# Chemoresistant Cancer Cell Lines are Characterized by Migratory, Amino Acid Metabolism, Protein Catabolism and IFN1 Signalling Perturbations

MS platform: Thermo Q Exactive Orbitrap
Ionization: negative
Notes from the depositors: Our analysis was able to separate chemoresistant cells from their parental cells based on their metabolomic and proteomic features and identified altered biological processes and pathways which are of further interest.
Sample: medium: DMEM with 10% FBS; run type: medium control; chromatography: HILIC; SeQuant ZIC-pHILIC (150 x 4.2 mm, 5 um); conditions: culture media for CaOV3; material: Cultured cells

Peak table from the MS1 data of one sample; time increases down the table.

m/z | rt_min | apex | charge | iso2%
714.8135 | 14.09 | 3.8e5 | - | -
877.7069 | 14.09 | 3.0e5 | - | -
579.8126 | 14.11 | 1.5e6 | - | -
145.9784 | 14.11 | 6.6e5 | - | -
452.3306 | 14.11 | 4.0e5 | - | -
758.7696 | 14.11 | 3.8e5 | - | -
760.7502 | 14.11 | 3.4e5 | - | -
756.8052 | 14.11 | 3.1e5 | - | -
526.8383 | 14.12 | 1.4e6 | - | -
348.8875 | 14.12 | 1.3e6 | - | -
791.7402 | 14.12 | 7.4e5 | - | -
694.8031 | 14.12 | 6.2e5 | - | -
440.8356 | 14.12 | 2.7e5 | - | -
246.9419 | 14.14 | 1.5e6 | - | -
665.7769 | 14.14 | 1.5e6 | - | -
96.9879 | 14.14 | 1.5e6 | - | -
164.9639 | 14.14 | 7.0e5 | - | -
643.7949 | 14.14 | 5.6e5 | - | -
168.9612 | 14.14 | 5.2e5 | - | -
442.8900 | 14.14 | 3.5e5 | - | -
91.6378 | 14.14 | 3.3e5 | - | -
303.9081 | 14.15 | 7.0e5 | - | -
844.7256 | 14.15 | 5.4e5 | - | -
146.9794 | 14.15 | 5.4e5 | - | -
749.7580 | 14.15 | 5.1e5 | - | -
716.7870 | 14.15 | 4.3e5 | - | -
547.8254 | 14.15 | 3.2e5 | - | -
221.8109 | 14.15 | 2.8e5 | - | -
314.8994 | 14.17 | 2.5e6 | - | -
348.3867 | 14.17 | 2.3e6 | - | -
420.8767 | 14.17 | 1.5e6 | - | -
124.0013 | 14.17 | 1.3e6 | - | -
442.8616 | 14.17 | 7.5e5 | - | -
409.8855 | 14.17 | 6.3e5 | - | -
683.8138 | 14.17 | 6.1e5 | - | -
705.7955 | 14.17 | 5.2e5 | - | -
559.8126 | 14.18 | 1.9e6 | - | -
453.8488 | 14.18 | 1.6e6 | - | -
325.9033 | 14.18 | 1.4e6 | - | -
621.8136 | 14.18 | 9.4e5 | - | -
663.8044 | 14.18 | 7.8e5 | - | -
771.7404 | 14.18 | 7.2e5 | - | -
188.9214 | 14.18 | 6.1e5 | - | -
493.8674 | 14.18 | 5.6e5 | - | -
390.3783 | 14.18 | 5.5e5 | - | -
486.8538 | 14.18 | 4.6e5 | - | -
897.7031 | 14.18 | 4.5e5 | - | -
747.7869 | 14.18 | 4.4e5 | - | -
308.8637 | 14.18 | 3.9e5 | - | -
358.9072 | 14.18 | 3.0e5 | - | -
568.8312 | 14.20 | 2.2e6 | - | -
214.0329 | 14.20 | 1.6e6 | - | -
368.3825 | 14.20 | 1.5e6 | - | -
515.8489 | 14.20 | 1.3e6 | - | -
632.7945 | 14.20 | 1.0e6 | - | -
537.8315 | 14.20 | 9.2e5 | - | -
800.7686 | 14.20 | 4.4e5 | - | -
613.2965 | 14.20 | 3.4e5 | - | -
431.8669 | 14.22 | 2.4e6 | - | -
685.7756 | 14.22 | 1.5e6 | - | -
654.7862 | 14.22 | 1.1e6 | - | -
614.7993 | 14.22 | 7.6e5 | - | -
696.7760 | 14.22 | 6.4e5 | - | -
102.9896 | 14.22 | 5.5e5 | - | -
176.8169 | 14.22 | 4.0e5 | - | -
970.6849 | 14.22 | 3.6e5 | - | -
337.3956 | 14.22 | 3.6e5 | - | -
291.8954 | 14.22 | 3.1e5 | - | -
473.8581 | 14.23 | 1.5e6 | - | -
802.7411 | 14.23 | 1.3e6 | - | -
295.4045 | 14.23 | 1.3e6 | - | -
610.8201 | 14.23 | 9.6e5 | - | -
557.8405 | 14.23 | 8.1e5 | - | -
1036.6490 | 14.23 | 8.1e5 | - | -
738.7592 | 14.23 | 7.9e5 | - | -
330.6616 | 14.23 | 6.3e5 | - | -
641.8230 | 14.23 | 5.4e5 | - | -
91.6384 | 14.23 | 4.1e5 | - | -
250.9392 | 14.25 | 2.8e6 | - | -
590.8132 | 14.25 | 2.6e6 | - | -
170.0432 | 14.25 | 2.0e6 | - | -
1014.6701 | 14.25 | 1.6e6 | - | -
341.9788 | 14.25 | 9.4e5 | - | -
447.9440 | 14.25 | 9.0e5 | - | -
254.0253 | 14.25 | 8.0e5 | - | -
1098.6505 | 14.25 | 7.5e5 | - | -
332.6590 | 14.25 | 7.0e5 | - | -
192.0251 | 14.25 | 6.3e5 | - | -
469.9249 | 14.25 | 6.2e5 | - | -
188.9565 | 14.25 | 6.2e5 | - | -
334.6565 | 14.25 | 5.3e5 | - | -
425.9612 | 14.25 | 4.7e5 | - | -
560.3143 | 14.25 | 3.8e5 | - | -
908.7054 | 14.26 | 1.6e6 | - | -
238.7557 | 14.26 | 1.3e6 | - | -
599.8320 | 14.26 | 8.2e5 | - | -
630.8312 | 14.26 | 8.2e5 | - | -
202.9522 | 14.26 | 7.0e5 | - | -
301.7667 | 14.26 | 6.2e5 | - | -
294.9372 | 14.26 | 5.4e5 | - | -
418.9014 | 14.26 | 5.3e5 | - | -
605.8803 | 14.26 | 5.3e5 | - | -
178.8147 | 14.26 | 5.0e5 | - | -
272.9059 | 14.26 | 4.1e5 | - | -
276.0069 | 14.26 | 3.9e5 | - | -
402.8707 | 14.28 | 1.6e6 | - | -
524.8670 | 14.28 | 1.1e6 | - | -
613.7983 | 14.28 | 1.1e6 | - | -
273.9246 | 14.28 | 6.5e5 | - | -
362.8937 | 14.28 | 6.2e5 | - | -
451.8763 | 14.28 | 5.9e5 | - | -
780.7586 | 14.28 | 5.8e5 | - | -
363.9601 | 14.28 | 5.5e5 | - | -
218.8277 | 14.28 | 4.7e5 | - | -
195.0504 | 14.28 | 4.5e5 | - | -
257.9963 | 14.28 | 4.3e5 | - | -
224.8016 | 14.28 | 3.9e5 | - | -
553.9068 | 14.29 | 9.0e5 | - | -
163.9632 | 14.29 | 8.7e5 | - | -
207.9529 | 14.29 | 8.4e5 | - | -
552.8978 | 14.29 | 8.2e5 | - | -
574.8800 | 14.29 | 7.9e5 | - | -
318.7237 | 14.29 | 6.6e5 | - | -
228.9077 | 14.29 | 6.5e5 | - | -
616.8716 | 14.29 | 6.2e5 | - | -
186.9719 | 14.29 | 5.9e5 | - | -
381.9715 | 14.29 | 5.7e5 | - | -
366.9041 | 14.29 | 5.1e5 | - | -
736.7948 | 14.29 | 4.8e5 | - | -
274.9256 | 14.29 | 4.8e5 | - | -
190.0093 | 14.29 | 4.2e5 | - | -
377.8959 | 14.29 | 2.9e5 | - | -
230.9356 | 14.31 | 1.8e6 | - | -
521.8990 | 14.31 | 1.2e6 | - | -
437.9166 | 14.31 | 1.1e6 | - | -
426.9257 | 14.31 | 8.2e5 | - | -
508.8363 | 14.31 | 6.9e5 | - | -
886.7225 | 14.31 | 6.8e5 | - | -
468.9172 | 14.31 | 6.7e5 | - | -
748.8934 | 14.31 | 4.5e5 | - | -
221.8114 | 14.31 | 4.4e5 | - | -
272.9366 | 14.31 | 4.4e5 | - | -
334.9370 | 14.31 | 3.1e5 | - | -
659.8718 | 14.31 | 2.9e5 | - | -
563.8898 | 14.32 | 9.9e5 | - | -
167.9604 | 14.32 | 9.4e5 | - | -
693.7893 | 14.32 | 8.3e5 | - | -
499.9177 | 14.32 | 5.2e5 | - | -
298.0004 | 14.32 | 4.4e5 | - | -
134.8820 | 14.34 | 9.2e5 | - | -
132.8829 | 14.34 | 8.8e5 | - | -
674.7952 | 14.34 | 8.6e5 | - | -
498.9271 | 14.34 | 7.6e5 | - | -
457.9254 | 14.34 | 6.6e5 | - | -
438.9067 | 14.34 | 5.8e5 | - | -
396.9140 | 14.34 | 5.7e5 | - | -
228.9684 | 14.34 | 5.4e5 | - | -
88.0402 | 14.34 | 4.7e5 | - | -
466.9368 | 14.34 | 4.4e5 | - | -
758.7531 | 14.34 | 4.1e5 | - | -
448.9076 | 14.34 | 3.8e5 | - | -
695.9116 | 14.34 | 3.8e5 | - | -
587.8255 | 14.34 | 3.6e5 | - | -
162.9837 | 14.34 | 3.1e5 | - | -
100.9955 | 14.34 | 3.1e5 | - | -
504.8530 | 14.35 | 1.5e6 | - | -
470.8702 | 14.35 | 9.8e5 | - | -
479.9074 | 14.35 | 9.5e5 | - | -
132.8777 | 14.35 | 9.3e5 | - | -
132.8486 | 14.35 | 7.8e5 | - | -
270.9419 | 14.35 | 7.1e5 | - | -
134.8511 | 14.35 | 6.9e5 | - | -
482.8695 | 14.35 | 6.8e5 | - | -
653.9205 | 14.35 | 6.5e5 | - | -
510.9080 | 14.35 | 6.3e5 | - | -
111.0061 | 14.35 | 5.9e5 | - | -
516.9569 | 14.35 | 5.4e5 | - | -
388.8865 | 14.35 | 4.2e5 | - | -
344.8775 | 14.35 | 4.2e5 | - | -
624.8939 | 14.35 | 3.6e5 | - | -
652.7847 | 14.37 | 1.3e6 | - | -
328.9838 | 14.37 | 1.3e6 | - | -
580.9296 | 14.37 | 1.1e6 | - | -
588.8342 | 14.37 | 1.1e6 | - | -
664.9114 | 14.37 | 1.1e6 | - | -
324.9136 | 14.37 | 1.1e6 | - | -
485.9560 | 14.37 | 8.5e5 | - | -
205.0089 | 14.37 | 7.4e5 | - | -
192.0362 | 14.37 | 7.4e5 | - | -
407.9057 | 14.37 | 7.3e5 | - | -
266.9835 | 14.37 | 6.4e5 | - | -
229.7904 | 14.37 | 6.3e5 | - | -
600.9389 | 14.37 | 6.0e5 | - | -
564.8726 | 14.37 | 5.8e5 | - | -
536.8412 | 14.37 | 5.3e5 | - | -
622.9212 | 14.37 | 4.9e5 | - | -
286.9369 | 14.37 | 4.0e5 | - | -
124.9715 | 14.37 | 3.7e5 | - | -
384.9344 | 14.37 | 3.7e5 | - | -
204.9702 | 14.37 | 2.9e5 | - | -
